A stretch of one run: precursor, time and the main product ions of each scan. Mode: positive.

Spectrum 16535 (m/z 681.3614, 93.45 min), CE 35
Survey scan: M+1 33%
301.1443 (100.00)
549.2047 (51.76)
663.4554 (30.35)
509.3951 (17.25)
662.4896 (13.68)
595.3400 (13.59)
258.1342 (10.16)
504.8990 (9.88)
620.8395 (9.75)
648.8200 (6.40)
429.4327 (5.90)
489.7491 (5.37)
551.6216 (5.24)
606.8358 (5.13)
463.3054 (5.11)
645.4476 (5.03)
631.7833 (4.65)
562.3811 (4.62)

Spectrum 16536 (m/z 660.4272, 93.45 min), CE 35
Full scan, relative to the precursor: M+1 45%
642.4910 (100.00)
600.6617 (50.15)
641.7973 (42.75)
607.3989 (34.47)
624.8076 (26.66)
463.6579 (25.32)
552.2648 (22.01)
601.5532 (18.42)
616.7560 (17.48)
366.3021 (17.44)
614.6987 (15.94)
615.9490 (15.06)
643.2430 (13.31)
228.8824 (13.07)
470.2863 (13.01)
323.2888 (12.65)
481.9835 (12.38)
225.2767 (12.08)

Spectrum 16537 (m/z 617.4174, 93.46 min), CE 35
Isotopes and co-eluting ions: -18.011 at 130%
599.4929 (100.00)
598.5341 (27.66)
525.4774 (12.12)
581.4245 (11.99)
559.7016 (9.60)
221.2039 (9.34)
311.3200 (7.29)
225.2671 (7.09)
557.7919 (6.60)
559.0356 (6.33)
431.3789 (6.30)
364.7321 (6.20)
524.7958 (5.36)
571.4160 (5.15)
556.6646 (4.83)
307.2835 (4.83)
376.9178 (4.10)
308.3093 (4.03)

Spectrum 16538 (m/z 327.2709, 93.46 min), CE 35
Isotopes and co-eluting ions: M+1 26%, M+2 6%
310.2606 (100.00)
309.2659 (79.49)
129.0505 (8.84)
227.1658 (7.95)
291.1955 (7.54)
249.1459 (6.82)
213.1207 (6.69)
143.0945 (5.80)
250.2657 (5.58)
299.2600 (4.81)
111.0711 (4.63)
228.0739 (4.60)
282.2296 (4.42)

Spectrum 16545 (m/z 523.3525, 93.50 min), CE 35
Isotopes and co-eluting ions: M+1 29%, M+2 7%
505.3706 (100.00)
185.0485 (27.25)

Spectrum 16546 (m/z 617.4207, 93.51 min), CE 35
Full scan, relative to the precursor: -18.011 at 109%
599.5663 (100.00)
598.5976 (30.96)
581.6397 (19.81)
431.4210 (13.37)
221.0372 (10.83)
425.4451 (9.25)
525.6420 (9.23)
571.5309 (9.06)
519.3293 (7.54)
559.5035 (7.14)
523.6599 (7.07)
233.0449 (6.70)
443.7263 (6.13)
499.4666 (5.80)
522.9042 (5.76)
285.2863 (5.53)
556.4443 (5.53)
524.7004 (5.47)

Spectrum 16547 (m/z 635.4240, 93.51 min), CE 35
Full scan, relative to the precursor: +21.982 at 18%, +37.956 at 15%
617.4378 (100.00)
616.6143 (57.67)
599.4153 (13.71)
590.3038 (13.17)
575.5309 (12.44)
618.2797 (12.40)
577.5083 (10.46)
419.3262 (9.86)
576.4754 (9.56)
493.2812 (9.32)
598.6011 (9.09)
435.4425 (8.76)
483.5482 (8.59)
373.3782 (8.22)
591.7021 (7.66)
447.3763 (7.64)
542.2145 (7.51)
547.6160 (7.17)

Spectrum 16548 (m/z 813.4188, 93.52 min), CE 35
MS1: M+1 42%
521.4724 (100.00)
795.5535 (58.94)
549.4771 (38.16)
794.7941 (33.69)
753.8163 (18.68)
752.5975 (14.93)
796.5065 (14.76)
451.3162 (13.18)
746.0191 (12.89)
697.4724 (12.70)
515.5953 (11.93)
699.1927 (11.48)
663.3522 (11.18)
520.7679 (10.72)
585.4362 (10.60)
423.1851 (10.44)
757.3171 (9.02)
487.3372 (8.94)

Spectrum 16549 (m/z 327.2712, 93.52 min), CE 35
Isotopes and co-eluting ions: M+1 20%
310.2599 (100.00)
309.2257 (67.92)
129.0223 (7.50)
213.0587 (7.44)
249.2234 (7.20)
214.2009 (7.15)
250.1903 (6.55)
142.9986 (5.87)
228.2193 (5.26)
227.1795 (4.86)
282.2885 (4.52)
281.2102 (4.36)
155.1414 (4.28)

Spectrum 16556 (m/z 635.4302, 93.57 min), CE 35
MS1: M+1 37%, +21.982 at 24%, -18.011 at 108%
617.5432 (100.00)
616.5612 (47.75)
599.5279 (17.60)
598.6124 (16.43)
561.2284 (14.81)
618.4404 (14.54)
463.4367 (10.72)
467.1511 (10.14)
493.3890 (9.97)
528.3976 (9.86)
577.3489 (8.49)
589.5908 (8.29)
435.3809 (7.85)
575.4878 (7.46)
521.4294 (7.34)
573.1254 (6.85)
403.4162 (6.70)
421.3386 (6.65)

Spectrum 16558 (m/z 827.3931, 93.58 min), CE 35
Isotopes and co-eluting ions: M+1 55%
271.0782 (100.00)
695.4353 (52.15)
809.5967 (8.74)
677.2908 (5.80)
808.4587 (5.08)

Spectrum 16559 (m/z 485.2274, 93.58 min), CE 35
467.3038 (100.00)
466.3056 (29.00)
429.2486 (26.42)
443.1899 (16.56)
291.2373 (16.22)
369.2681 (15.54)
295.1795 (15.42)
351.1928 (15.16)
427.4390 (14.12)
439.2113 (13.72)
453.2322 (13.37)
448.7280 (12.16)
425.2437 (11.51)
245.1913 (11.27)
313.3012 (11.24)
335.1844 (10.19)
337.3195 (10.09)
449.4333 (9.22)

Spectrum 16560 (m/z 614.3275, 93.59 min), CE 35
595.4514 (100.00)
553.4661 (61.57)
597.3826 (47.34)
227.2097 (42.90)
596.4997 (42.11)
554.4354 (31.91)
555.3885 (15.39)
577.3204 (14.17)
569.8799 (13.27)
578.4681 (13.05)
551.5652 (11.80)
567.9202 (10.47)
357.2270 (9.83)
271.1335 (8.50)
558.4777 (8.20)
564.4284 (7.82)
545.9504 (7.37)
508.2165 (6.59)

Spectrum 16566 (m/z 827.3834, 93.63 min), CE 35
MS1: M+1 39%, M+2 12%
271.0787 (100.00)
695.4135 (60.50)
677.4319 (4.44)

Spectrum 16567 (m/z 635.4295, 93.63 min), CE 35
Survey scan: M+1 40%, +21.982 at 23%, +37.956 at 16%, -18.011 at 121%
617.4239 (100.00)
616.4811 (74.07)
599.4885 (28.61)
598.6708 (18.54)
577.4847 (16.35)
561.4438 (14.79)
493.3815 (12.94)
519.3328 (10.30)
575.5193 (9.66)
399.3130 (9.33)
574.7639 (8.64)
327.3420 (7.75)
322.9988 (7.02)
450.6668 (6.96)
618.1441 (6.88)
435.4266 (6.56)
393.2711 (6.50)
379.3860 (6.39)

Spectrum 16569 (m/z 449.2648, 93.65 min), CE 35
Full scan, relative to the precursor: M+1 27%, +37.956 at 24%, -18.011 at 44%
431.2937 (100.00)
337.3936 (15.60)
413.1502 (9.09)
391.4164 (8.64)
389.1122 (7.94)
403.2681 (6.69)
263.2238 (6.13)
333.3229 (6.02)
266.7138 (5.99)
284.2249 (5.55)
349.3563 (4.97)
234.2501 (4.82)
371.1923 (4.17)
432.2497 (4.04)

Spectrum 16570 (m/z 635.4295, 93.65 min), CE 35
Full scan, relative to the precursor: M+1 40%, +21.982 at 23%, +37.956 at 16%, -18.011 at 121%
617.6484 (100.00)
618.5520 (52.00)
619.5022 (12.56)
409.2963 (12.10)
353.3357 (12.08)
548.2431 (11.55)
589.5765 (9.59)
467.5154 (8.62)
475.4816 (8.17)
447.5159 (8.07)
575.5987 (7.91)
526.2367 (7.54)
602.5567 (7.35)
600.4251 (7.22)
309.3684 (6.73)
412.4500 (6.50)
493.2210 (6.44)
579.3434 (6.38)

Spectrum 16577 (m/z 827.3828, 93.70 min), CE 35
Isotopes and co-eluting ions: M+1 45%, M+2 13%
271.0659 (100.00)
695.3334 (72.51)

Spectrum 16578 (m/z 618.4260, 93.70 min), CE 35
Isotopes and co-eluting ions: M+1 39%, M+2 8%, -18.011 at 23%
599.5019 (100.00)
600.4686 (32.30)
582.4529 (28.17)
431.3314 (25.49)
581.5104 (14.34)
559.5302 (11.14)
377.3220 (9.91)
233.1493 (8.53)
311.1801 (8.08)
221.0434 (7.93)
383.1115 (7.00)
209.1375 (6.93)
225.0860 (6.84)
299.2271 (6.78)
255.2353 (6.15)
525.4517 (6.11)
499.4020 (5.70)
181.0588 (5.32)

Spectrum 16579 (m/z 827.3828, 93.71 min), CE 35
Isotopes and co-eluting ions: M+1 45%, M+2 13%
271.1011 (100.00)
695.3170 (65.53)
696.3417 (16.85)
272.1890 (10.37)
677.4260 (5.25)

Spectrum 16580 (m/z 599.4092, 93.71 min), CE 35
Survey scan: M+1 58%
581.5118 (100.00)
507.4925 (63.92)
221.0955 (33.89)
391.3828 (23.01)
580.5223 (14.70)
431.2215 (14.07)
563.5976 (12.04)
209.2381 (11.83)
541.3889 (11.58)
525.5284 (9.39)
223.1389 (8.99)
377.3026 (8.86)
543.5119 (8.78)
373.2589 (8.37)
353.2794 (8.20)
427.5045 (7.97)
301.3289 (7.47)
299.3534 (7.37)

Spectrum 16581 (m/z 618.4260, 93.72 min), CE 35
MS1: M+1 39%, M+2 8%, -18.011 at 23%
600.4139 (100.00)
582.4457 (65.19)
601.4769 (38.16)
490.2122 (26.32)
414.3453 (21.69)
225.0300 (21.11)
583.4293 (18.32)
221.0772 (18.13)
255.2367 (15.92)
233.1487 (13.68)
270.2701 (12.89)
271.2224 (12.08)
209.1405 (11.99)
382.8284 (11.71)
285.2164 (11.54)
207.0988 (11.11)
364.4172 (11.11)
263.2624 (11.02)

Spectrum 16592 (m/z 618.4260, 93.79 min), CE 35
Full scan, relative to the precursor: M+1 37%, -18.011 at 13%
599.5014 (100.00)
600.5289 (80.57)
582.6220 (49.80)
431.3449 (31.20)
581.7187 (29.00)
225.1001 (22.39)
221.1080 (18.57)
414.0303 (18.14)
490.4568 (16.72)
233.1391 (15.05)
255.2812 (13.95)
209.2195 (12.84)
567.5231 (12.08)
383.3109 (11.16)
559.7195 (10.74)
347.3145 (10.46)
237.1949 (10.18)
337.3083 (9.64)

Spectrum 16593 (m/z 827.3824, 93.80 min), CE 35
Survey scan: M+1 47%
271.1342 (100.00)
695.3164 (60.64)
677.4086 (5.36)

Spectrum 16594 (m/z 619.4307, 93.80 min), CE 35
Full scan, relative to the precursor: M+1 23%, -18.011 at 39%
582.4297 (100.00)
600.4557 (94.38)
414.3884 (34.42)
490.3861 (31.79)
221.2007 (31.23)
233.2060 (25.32)
601.4875 (25.29)
255.1396 (23.22)
225.1487 (22.88)
583.5351 (21.18)
283.2545 (16.14)
261.2627 (16.13)
432.3766 (15.58)
223.2138 (13.95)
364.3314 (13.93)
286.1792 (13.56)
271.2839 (13.40)
273.2664 (13.37)

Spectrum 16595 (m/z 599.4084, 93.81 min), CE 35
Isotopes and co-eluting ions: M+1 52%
581.4478 (100.00)
507.4827 (69.09)
221.2004 (41.77)
391.3015 (24.93)
580.5405 (19.30)
299.1172 (16.75)
563.4265 (15.94)
377.2908 (15.21)
541.4153 (14.66)
431.4097 (14.20)
419.3907 (11.11)
247.2180 (10.63)
209.1824 (10.11)
539.5872 (9.04)
365.3961 (9.03)
227.1607 (8.98)
287.2014 (8.91)
493.2910 (7.52)

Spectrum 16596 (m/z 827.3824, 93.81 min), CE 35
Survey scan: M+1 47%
271.0746 (100.00)
695.3646 (63.77)
696.4471 (16.32)
272.0935 (11.93)

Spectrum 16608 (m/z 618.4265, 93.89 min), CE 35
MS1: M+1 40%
599.4775 (100.00)
600.4942 (80.81)
582.6277 (72.36)
581.9146 (32.62)
431.2533 (30.32)
221.2774 (25.83)
233.1409 (24.06)
383.3235 (23.17)
225.2213 (21.98)
490.4230 (20.73)
414.3807 (19.67)
223.0840 (16.02)
255.2042 (13.62)
567.5240 (13.16)
337.2157 (12.99)
299.2886 (12.06)
261.1670 (11.96)
263.2489 (11.21)

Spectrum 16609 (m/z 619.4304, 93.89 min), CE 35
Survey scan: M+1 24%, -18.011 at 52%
582.4687 (100.00)
600.4789 (87.35)
490.4993 (41.63)
383.2592 (38.55)
221.1476 (32.76)
414.3066 (28.91)
255.2452 (28.15)
225.1739 (24.74)
233.1534 (24.58)
583.5005 (24.16)
601.4650 (20.40)
365.3258 (18.79)
567.4872 (18.71)
237.2324 (18.29)
299.2380 (17.87)
360.2994 (16.98)
197.1049 (15.31)
271.2801 (15.09)

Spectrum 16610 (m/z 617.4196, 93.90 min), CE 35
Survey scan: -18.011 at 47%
599.6032 (100.00)
598.6072 (33.18)
431.4616 (27.34)
581.4865 (21.30)
559.4471 (15.01)
221.1855 (8.48)
377.3535 (7.96)
364.3214 (7.82)
180.9627 (7.11)
391.4047 (7.03)
225.1099 (5.76)
247.1491 (5.70)
389.3377 (5.58)
287.3230 (5.53)
311.1937 (5.25)
375.3533 (5.21)
259.1610 (5.02)
331.3351 (4.99)

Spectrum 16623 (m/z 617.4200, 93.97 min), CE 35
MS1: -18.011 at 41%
599.5300 (100.00)
431.3752 (25.37)
598.7802 (16.92)
581.5555 (14.14)
559.4636 (10.33)
377.4514 (9.69)
391.3685 (7.39)
233.2025 (7.09)
221.1860 (6.93)
225.1605 (6.91)
523.5019 (6.12)
263.1349 (5.80)
525.5707 (5.73)
180.9955 (5.69)
209.0617 (5.66)
311.2631 (5.33)
223.1367 (5.29)
364.3013 (5.27)

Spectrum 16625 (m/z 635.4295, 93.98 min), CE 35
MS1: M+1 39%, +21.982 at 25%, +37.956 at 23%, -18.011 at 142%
617.3576 (100.00)
616.3880 (64.75)
381.2258 (14.59)
599.6920 (14.04)
575.6018 (13.90)
618.3427 (12.61)
598.5097 (10.75)
581.1107 (8.32)
299.2283 (8.00)
493.4979 (7.71)
586.2485 (6.85)
443.8110 (6.70)
491.1500 (5.98)
425.2028 (5.64)
603.4304 (5.40)
591.6205 (5.10)
364.2955 (5.05)
419.5090 (4.77)

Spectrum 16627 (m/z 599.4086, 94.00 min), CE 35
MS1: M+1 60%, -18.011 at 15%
581.4911 (100.00)
507.3707 (45.92)
221.1794 (38.09)
580.7728 (29.74)
431.3757 (19.56)
419.3872 (14.21)
563.5565 (14.11)
377.3981 (13.78)
541.5481 (12.34)
233.1384 (10.45)
299.2641 (9.82)
525.6603 (9.54)
373.2836 (9.03)
273.0814 (8.39)
441.4307 (7.66)
223.1714 (7.53)
263.1959 (7.22)
413.3972 (6.72)

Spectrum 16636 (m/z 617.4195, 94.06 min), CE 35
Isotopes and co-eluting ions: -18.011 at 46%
599.5148 (100.00)
431.3370 (28.42)
598.4590 (18.10)
559.4741 (14.64)
391.2205 (9.12)
221.0377 (7.34)
581.6183 (7.31)
364.3066 (6.96)
311.2767 (6.02)
377.4169 (5.87)
413.4858 (5.40)
261.2244 (4.80)
580.9121 (4.80)
373.2842 (4.79)
225.0854 (4.75)
524.4780 (4.37)
575.3180 (4.16)
209.1357 (4.04)

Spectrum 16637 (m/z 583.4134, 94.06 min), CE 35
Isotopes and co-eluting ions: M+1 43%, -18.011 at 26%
565.5336 (100.00)
564.8480 (18.57)
491.3740 (18.14)
547.6224 (12.13)
221.0567 (11.43)
509.5145 (9.83)
375.4199 (8.88)
233.1410 (8.61)
357.3915 (6.88)
525.5668 (6.84)
301.3014 (5.83)
209.1366 (5.70)
415.4596 (5.66)
347.3898 (5.11)
361.2188 (5.11)
503.3845 (4.79)
397.4358 (4.76)
427.3917 (4.75)

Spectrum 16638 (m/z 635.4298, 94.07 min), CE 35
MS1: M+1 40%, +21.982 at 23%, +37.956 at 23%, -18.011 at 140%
617.5192 (100.00)
616.5554 (73.73)
492.4602 (14.15)
598.6754 (14.07)
599.4193 (11.38)
381.2971 (9.72)
587.6087 (9.41)
615.9417 (8.41)
577.4346 (7.09)
601.3228 (6.41)
262.2840 (6.38)
491.5296 (6.22)
618.4240 (6.07)
574.7795 (5.80)
542.9768 (5.19)
300.2941 (5.18)
547.4711 (5.13)
291.3014 (4.79)

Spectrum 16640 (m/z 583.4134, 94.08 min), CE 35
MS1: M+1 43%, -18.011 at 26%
565.4769 (100.00)
566.5110 (41.11)
491.4855 (18.48)
547.4896 (11.21)
221.0547 (11.13)
548.5615 (7.32)
525.4870 (7.14)
209.1942 (5.84)
403.4741 (5.83)
509.5115 (5.01)
275.3013 (4.76)
233.1257 (4.66)
483.4489 (4.56)
225.2308 (4.54)
492.4126 (4.48)
415.3561 (4.35)
331.1865 (4.28)
279.0815 (4.22)

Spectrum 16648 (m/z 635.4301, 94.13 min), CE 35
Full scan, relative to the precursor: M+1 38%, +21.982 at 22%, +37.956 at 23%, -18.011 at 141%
616.4984 (100.00)
617.4072 (80.86)
598.4504 (17.04)
492.6545 (16.16)
599.4589 (11.88)
493.5898 (7.46)
618.2794 (6.77)
505.4833 (6.58)
573.3945 (5.82)
431.3530 (5.55)
339.6984 (5.40)
580.5538 (5.37)
574.5103 (5.29)
381.2940 (4.99)
430.0606 (4.94)
449.3536 (4.88)
352.1978 (4.82)
477.7724 (4.78)

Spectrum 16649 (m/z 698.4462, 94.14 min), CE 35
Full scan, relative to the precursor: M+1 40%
501.4333 (100.00)
679.8462 (93.21)
645.4180 (87.65)
487.5186 (60.89)
680.7498 (53.37)
663.5681 (40.09)
666.3250 (26.03)
550.5311 (24.13)
573.2398 (20.81)
654.5144 (20.06)
312.2593 (18.54)
526.3530 (17.38)
389.3647 (16.81)
503.3422 (15.49)
543.5526 (15.19)
448.3554 (14.21)
494.5588 (14.10)
417.4293 (13.29)

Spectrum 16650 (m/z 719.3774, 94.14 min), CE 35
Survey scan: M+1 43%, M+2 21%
507.2619 (100.00)
700.6392 (99.17)
701.5146 (72.02)
475.3869 (51.71)
387.2140 (25.46)
469.4671 (21.09)
702.3384 (21.06)
490.7392 (20.63)
584.5248 (20.39)
369.0455 (19.73)
673.7727 (19.40)
691.5258 (18.01)
575.4807 (16.32)
669.0417 (15.62)
606.4540 (15.45)
460.7034 (14.39)
229.2375 (14.18)
339.2275 (14.01)

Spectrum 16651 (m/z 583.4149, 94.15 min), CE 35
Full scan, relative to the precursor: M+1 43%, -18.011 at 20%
565.4845 (100.00)
566.5009 (53.42)
491.4456 (16.48)
547.4935 (13.60)
221.1659 (11.52)
331.4072 (7.21)
375.2795 (7.21)
361.2762 (7.05)
415.3892 (7.04)
525.5614 (6.93)
233.1263 (6.77)
548.6230 (6.07)
357.3812 (5.97)
349.3521 (5.79)
403.4131 (5.71)
527.4608 (5.63)
492.5401 (5.56)
343.2616 (5.25)

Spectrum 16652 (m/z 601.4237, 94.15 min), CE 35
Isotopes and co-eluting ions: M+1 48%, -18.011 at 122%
583.4101 (100.00)
584.4907 (38.94)
565.5032 (21.37)
415.4662 (15.50)
585.4289 (12.85)
263.1044 (10.33)
417.3778 (7.04)
509.4599 (6.95)
225.1928 (6.44)
361.1721 (6.20)
210.9919 (5.79)
411.3254 (5.58)
271.2594 (5.39)
221.2367 (5.38)
363.1673 (5.08)
491.2352 (4.96)
371.3577 (4.57)
412.3869 (4.38)

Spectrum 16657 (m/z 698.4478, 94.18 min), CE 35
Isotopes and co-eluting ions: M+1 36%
501.5223 (100.00)
680.6550 (46.58)
645.5606 (42.70)
679.7039 (41.06)
487.4257 (13.26)
480.9980 (12.90)
681.4631 (12.31)
663.4075 (11.52)
377.3752 (8.83)
505.5469 (8.66)
525.2114 (8.61)
521.3868 (8.40)
463.3259 (8.23)
623.6924 (8.09)
607.3535 (7.78)
430.5107 (7.75)
511.5634 (7.72)
249.2223 (7.58)

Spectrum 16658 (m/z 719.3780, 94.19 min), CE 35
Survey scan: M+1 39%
701.4613 (100.00)
700.4738 (67.97)
507.3196 (45.39)
491.4258 (34.16)
682.8108 (33.35)
405.4443 (27.47)
583.5651 (22.42)
469.3362 (20.51)
369.3994 (19.56)
475.3952 (19.37)
584.7416 (18.43)
387.3177 (17.79)
659.6550 (17.53)
339.2136 (17.15)
546.9672 (15.80)
631.4628 (15.59)
702.6777 (14.71)
519.4419 (14.28)

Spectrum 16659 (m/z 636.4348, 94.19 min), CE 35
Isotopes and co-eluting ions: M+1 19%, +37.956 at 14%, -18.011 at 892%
617.3686 (100.00)
618.4678 (92.09)
599.3060 (26.20)
619.4452 (26.17)
402.1675 (24.80)
401.2465 (21.74)
377.3677 (19.73)
600.7026 (16.80)
383.2169 (16.02)
393.3232 (14.67)
590.5142 (14.45)
494.9637 (14.36)
403.3312 (13.95)
576.7997 (13.94)
493.6849 (13.90)
573.7380 (12.89)
577.5065 (12.43)
534.2028 (12.38)

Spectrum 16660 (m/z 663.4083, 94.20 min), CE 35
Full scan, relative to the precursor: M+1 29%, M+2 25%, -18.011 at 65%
603.3273 (100.00)
645.5768 (95.02)
644.8668 (56.74)
471.3184 (31.18)
551.4632 (27.29)
605.4957 (22.96)
519.4646 (22.92)
607.4009 (21.88)
501.5322 (19.82)
411.2234 (18.36)
385.2691 (16.78)
635.3110 (16.64)
620.7028 (15.45)
491.3406 (15.31)
631.3588 (13.78)
447.5230 (13.61)
517.6085 (13.55)
415.2370 (12.25)

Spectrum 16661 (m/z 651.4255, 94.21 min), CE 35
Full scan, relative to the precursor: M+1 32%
271.0745 (100.00)
519.1348 (63.92)
632.6513 (6.45)
433.1974 (6.11)
633.5137 (6.10)
565.1107 (6.01)

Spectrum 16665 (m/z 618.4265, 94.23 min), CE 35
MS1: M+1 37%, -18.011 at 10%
599.5009 (100.00)
600.5231 (79.10)
582.4582 (69.97)
431.4470 (30.62)
255.1903 (20.89)
221.1935 (20.61)
233.1582 (20.34)
383.3670 (19.01)
225.1240 (18.92)
581.4940 (18.49)
414.4575 (16.47)
209.1679 (15.01)
490.5035 (14.36)
365.2970 (14.22)
299.2320 (12.67)
567.4506 (12.12)
247.1148 (11.85)
195.1252 (11.57)

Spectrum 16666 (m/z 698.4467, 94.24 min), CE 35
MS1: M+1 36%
501.3969 (100.00)
645.4474 (38.92)
680.5824 (25.78)
679.6138 (16.19)
662.3130 (11.51)
609.4863 (11.42)
487.4921 (11.36)
509.1843 (9.09)
638.4111 (8.13)
310.3160 (7.71)
666.5344 (7.45)
640.6040 (6.77)
681.6756 (6.66)
663.4437 (5.76)
605.6014 (5.68)
505.5450 (5.32)
635.1117 (4.74)
408.3994 (4.28)

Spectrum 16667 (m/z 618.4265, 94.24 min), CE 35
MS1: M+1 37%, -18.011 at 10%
582.4451 (100.00)
600.4525 (86.47)
601.4666 (36.91)
255.2617 (33.91)
383.3140 (31.84)
490.3803 (28.12)
233.1818 (25.22)
221.0707 (25.17)
414.3701 (24.50)
225.1588 (23.68)
270.2590 (21.77)
399.4143 (18.16)
583.5723 (17.47)
365.2466 (16.42)
247.2660 (15.93)
360.3689 (15.38)
432.3826 (15.05)
564.4178 (14.65)

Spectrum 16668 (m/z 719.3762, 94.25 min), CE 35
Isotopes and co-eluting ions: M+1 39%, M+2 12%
507.3029 (100.00)
700.5700 (77.10)
469.2455 (52.59)
405.3468 (48.66)
701.5508 (44.75)
387.3421 (38.45)
369.3781 (30.08)
573.7956 (22.07)
584.3357 (19.29)
683.7963 (18.99)
682.5723 (17.32)
594.6286 (16.35)
491.3015 (16.33)
245.1443 (15.70)
516.5577 (15.37)
547.5964 (15.36)
614.5839 (14.87)
351.7177 (14.75)

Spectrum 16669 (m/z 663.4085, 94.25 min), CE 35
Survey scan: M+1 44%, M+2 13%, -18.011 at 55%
603.3279 (100.00)
645.3781 (77.73)
620.6373 (41.41)
551.3495 (33.33)
471.2987 (32.96)
333.3561 (29.35)
501.4560 (28.20)
609.7870 (27.22)
519.5979 (26.78)
604.6835 (25.20)
644.5186 (24.10)
561.3427 (18.18)
339.2542 (15.67)
607.4092 (14.87)
619.6360 (14.86)
627.7614 (14.18)
267.3026 (13.67)
413.3424 (12.92)

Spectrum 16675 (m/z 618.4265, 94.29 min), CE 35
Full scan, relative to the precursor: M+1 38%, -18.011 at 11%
599.4583 (100.00)
600.4152 (81.79)
582.5908 (68.99)
431.3241 (29.37)
221.1336 (21.66)
581.8014 (20.78)
233.2323 (19.51)
209.1721 (18.90)
383.4183 (17.11)
255.1367 (16.24)
225.1939 (14.62)
414.5043 (13.62)
559.5900 (12.78)
377.3879 (12.52)
223.2008 (12.16)
247.0959 (11.91)
207.1322 (10.35)
285.2267 (10.20)

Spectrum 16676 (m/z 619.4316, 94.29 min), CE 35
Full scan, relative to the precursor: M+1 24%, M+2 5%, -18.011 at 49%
582.4907 (100.00)
600.4975 (96.63)
233.2622 (35.84)
414.1556 (34.06)
221.1685 (29.59)
255.2028 (25.93)
490.5642 (25.44)
601.4656 (23.94)
383.3532 (23.78)
583.6352 (20.15)
365.3196 (18.85)
273.3033 (18.44)
564.5381 (18.38)
237.2729 (18.27)
225.1117 (16.63)
432.3851 (15.83)
567.4739 (15.26)
247.2402 (14.07)

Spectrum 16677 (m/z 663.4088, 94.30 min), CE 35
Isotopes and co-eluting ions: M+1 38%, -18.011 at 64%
603.3642 (100.00)
644.9523 (94.14)
645.7345 (47.88)
267.3058 (35.25)
571.4835 (34.47)
501.5630 (31.98)
604.3407 (28.32)
551.3201 (22.49)
543.7108 (20.78)
607.5233 (19.78)
419.4788 (19.15)
589.5139 (19.07)
602.6323 (18.52)
413.5051 (16.80)
411.0406 (16.42)
491.5607 (15.97)
619.3983 (15.56)
385.0540 (14.33)

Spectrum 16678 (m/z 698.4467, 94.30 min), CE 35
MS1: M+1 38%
501.4094 (100.00)
645.3814 (44.56)
680.6287 (38.13)
502.4138 (29.00)
681.7150 (23.72)
639.5617 (12.72)
663.2288 (11.76)
488.5305 (11.61)
573.6326 (11.03)
646.6910 (10.68)
487.4693 (10.40)
484.4765 (9.57)
664.3608 (7.95)
413.2271 (7.75)
667.0905 (7.57)
483.5220 (7.34)
655.7842 (7.31)
407.2093 (6.94)

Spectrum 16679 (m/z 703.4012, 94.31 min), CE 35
491.3215 (100.00)
453.3719 (27.27)

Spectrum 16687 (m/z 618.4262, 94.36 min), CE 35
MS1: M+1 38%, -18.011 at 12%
599.4861 (100.00)
600.5772 (37.74)
431.4141 (25.46)
582.5421 (24.16)
581.5588 (11.71)
391.4001 (10.11)
233.1284 (8.68)
221.0450 (8.22)
225.1936 (7.74)
559.4520 (7.42)
209.1694 (6.69)
541.4570 (6.60)
181.0615 (6.56)
197.2085 (6.49)
275.3102 (6.02)
383.4243 (5.90)
299.2867 (5.82)
377.2795 (5.81)

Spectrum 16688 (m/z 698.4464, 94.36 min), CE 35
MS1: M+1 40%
501.3912 (100.00)
645.4429 (59.67)
681.7497 (30.10)
663.2877 (29.15)
680.9641 (21.80)
487.4958 (14.31)
502.5334 (13.70)
653.5038 (10.98)
639.4071 (10.80)
669.4663 (9.22)
391.3799 (9.06)
313.1634 (7.40)
640.2805 (7.26)
488.3972 (7.23)
527.4975 (7.12)
655.8116 (6.78)
457.7352 (6.76)
413.4114 (6.39)

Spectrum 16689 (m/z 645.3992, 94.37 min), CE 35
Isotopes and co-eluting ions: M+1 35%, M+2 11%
627.3356 (100.00)
609.4558 (26.95)
433.3375 (18.98)
341.2305 (12.38)
415.3842 (11.91)
395.3237 (9.82)
359.3192 (9.76)
269.2088 (9.25)
323.2280 (8.76)
571.4439 (6.51)
501.5043 (6.48)
339.2715 (5.85)
267.1735 (5.69)
585.4269 (4.81)
377.2948 (4.39)
613.3536 (4.31)
591.5455 (4.22)
553.3442 (4.04)

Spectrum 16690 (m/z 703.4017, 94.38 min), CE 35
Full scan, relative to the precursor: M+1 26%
491.3581 (100.00)
453.3091 (27.10)

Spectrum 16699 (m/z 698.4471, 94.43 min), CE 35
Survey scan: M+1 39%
501.4811 (100.00)
645.4902 (70.36)
663.4575 (22.18)
681.5607 (22.13)
502.5420 (10.11)
483.4832 (9.00)
680.5458 (8.79)
646.4943 (7.98)
519.4550 (7.75)
487.3079 (5.95)
639.4720 (4.02)

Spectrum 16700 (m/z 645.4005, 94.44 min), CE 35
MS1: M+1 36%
627.3911 (100.00)
609.4778 (36.04)
433.3605 (25.83)
341.2310 (22.74)
415.3120 (21.62)
395.4022 (17.86)
269.2563 (17.80)
359.2189 (14.01)
323.2640 (11.51)
501.4622 (10.02)
339.3475 (8.79)
591.5511 (8.62)
307.3199 (8.00)
267.2087 (7.29)
377.3307 (7.19)
285.1990 (6.06)
571.4693 (5.92)
305.2554 (5.30)

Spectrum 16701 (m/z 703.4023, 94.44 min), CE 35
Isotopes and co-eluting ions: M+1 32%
491.3738 (100.00)
453.2870 (23.07)

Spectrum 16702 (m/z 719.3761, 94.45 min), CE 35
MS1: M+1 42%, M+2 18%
507.2604 (100.00)
469.2781 (37.38)
701.6644 (36.43)
508.4056 (28.59)
470.3753 (6.41)
487.1542 (5.66)
659.5633 (5.65)
463.4099 (5.38)
557.3776 (5.09)
547.5099 (4.76)
677.7143 (4.68)
496.4456 (4.57)
660.5844 (4.25)

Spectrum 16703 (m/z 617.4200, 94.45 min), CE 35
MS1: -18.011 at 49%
599.5756 (100.00)
598.4871 (25.29)
431.3774 (16.91)
559.5889 (14.97)
581.5037 (10.02)
391.3661 (9.75)
377.2801 (7.39)
580.8699 (5.72)
557.5803 (5.69)
311.3328 (5.55)
365.2379 (4.75)
221.0593 (4.60)
558.4338 (4.41)
505.3779 (4.35)
299.2345 (4.30)
409.2044 (4.26)
523.4604 (4.24)
408.1933 (4.03)

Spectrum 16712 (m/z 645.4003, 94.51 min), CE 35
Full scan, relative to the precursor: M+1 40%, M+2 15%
627.4622 (100.00)
609.5331 (55.62)
433.3209 (31.30)
341.3163 (25.22)
359.2326 (19.70)
395.3549 (18.43)
269.2311 (17.29)
415.3269 (15.32)
339.2663 (11.93)
591.4837 (10.37)
307.3819 (9.73)
323.2649 (9.60)
501.3801 (9.38)
571.2485 (8.73)
377.3360 (7.57)
597.5408 (7.26)
585.5531 (6.52)
249.1641 (6.15)

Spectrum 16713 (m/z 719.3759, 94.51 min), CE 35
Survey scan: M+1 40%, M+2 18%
507.2545 (100.00)
469.2820 (35.57)
508.3940 (24.11)
701.3909 (12.23)
702.3773 (5.52)
675.4097 (4.78)
661.5841 (4.23)
577.3720 (4.01)

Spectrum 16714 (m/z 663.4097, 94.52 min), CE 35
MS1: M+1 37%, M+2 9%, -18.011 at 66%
645.4797 (100.00)
646.4576 (79.44)
267.1123 (39.62)
501.6097 (33.76)
627.8943 (33.69)
519.7676 (33.01)
607.4478 (21.92)
605.5417 (18.16)
610.5108 (17.03)
608.4188 (15.76)
534.8719 (13.76)
502.4540 (13.62)
617.6599 (13.29)
563.3503 (13.06)
215.1610 (12.90)
576.1232 (12.35)
411.3099 (11.82)
599.8672 (11.82)

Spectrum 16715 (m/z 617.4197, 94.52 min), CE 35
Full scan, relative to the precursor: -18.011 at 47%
599.4520 (100.00)
598.5443 (33.35)
431.4175 (13.54)
559.4525 (12.27)
377.4338 (9.89)
581.0395 (9.84)
391.4778 (7.47)
581.7076 (7.02)
331.3055 (6.14)
523.6011 (5.33)
455.3951 (5.20)
524.6637 (5.03)
287.3118 (4.87)
364.4276 (4.41)
558.7832 (4.34)
233.0411 (4.29)
571.0761 (4.27)
525.4694 (4.24)

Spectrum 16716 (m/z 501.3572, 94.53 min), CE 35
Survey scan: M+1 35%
483.4442 (100.00)
409.3321 (85.06)
391.4301 (32.10)
195.1827 (24.15)
427.4562 (23.08)
445.4075 (15.15)
447.4943 (12.32)
269.2332 (11.61)
465.4323 (11.43)
159.1186 (10.86)
215.2041 (10.04)
403.4347 (8.34)
389.3624 (8.26)
233.2177 (7.97)
311.3502 (6.79)
171.0681 (6.76)
173.0849 (6.61)
149.0424 (5.96)

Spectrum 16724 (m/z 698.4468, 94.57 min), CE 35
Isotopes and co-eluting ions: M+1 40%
501.3911 (100.00)
645.5370 (51.03)
663.5210 (12.88)
680.6218 (5.48)
483.5084 (4.86)
627.4648 (4.62)
307.2169 (4.59)
679.6105 (4.32)

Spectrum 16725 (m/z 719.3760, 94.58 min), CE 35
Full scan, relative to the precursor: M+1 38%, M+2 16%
507.3339 (100.00)
469.4006 (20.59)
701.8598 (15.50)
700.9852 (14.84)
540.6361 (9.99)
303.1591 (9.11)
407.2695 (8.75)
479.8038 (8.48)
398.3032 (8.06)
557.4313 (8.00)
463.4261 (7.84)
491.4242 (7.08)
335.2648 (6.80)
517.3743 (6.44)
323.3629 (6.05)
598.9650 (5.51)
247.2773 (5.44)
333.3671 (5.25)

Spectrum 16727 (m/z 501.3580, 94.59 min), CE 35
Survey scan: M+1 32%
483.4732 (100.00)
409.4469 (85.79)
391.3812 (33.01)
427.4457 (32.42)
195.1728 (21.20)
445.3911 (18.81)
465.4390 (12.99)
215.1584 (12.43)
269.2527 (10.81)
159.1202 (10.77)
289.3179 (8.18)
373.3566 (6.79)
187.1937 (6.33)
253.2728 (6.30)
149.1566 (6.09)
325.3558 (6.09)
447.5041 (6.05)
171.1066 (5.98)

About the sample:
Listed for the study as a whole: Petroselinum crispum, blank sample
Instrument: LTQ-FT (Thermo Fisher Scientific)
Sample: treatment: cultivation shelf grown, 15N labeled; organism: Petroselinum crispum; tissue: shoot
Project: LC-MS analysis of parsley
Accession: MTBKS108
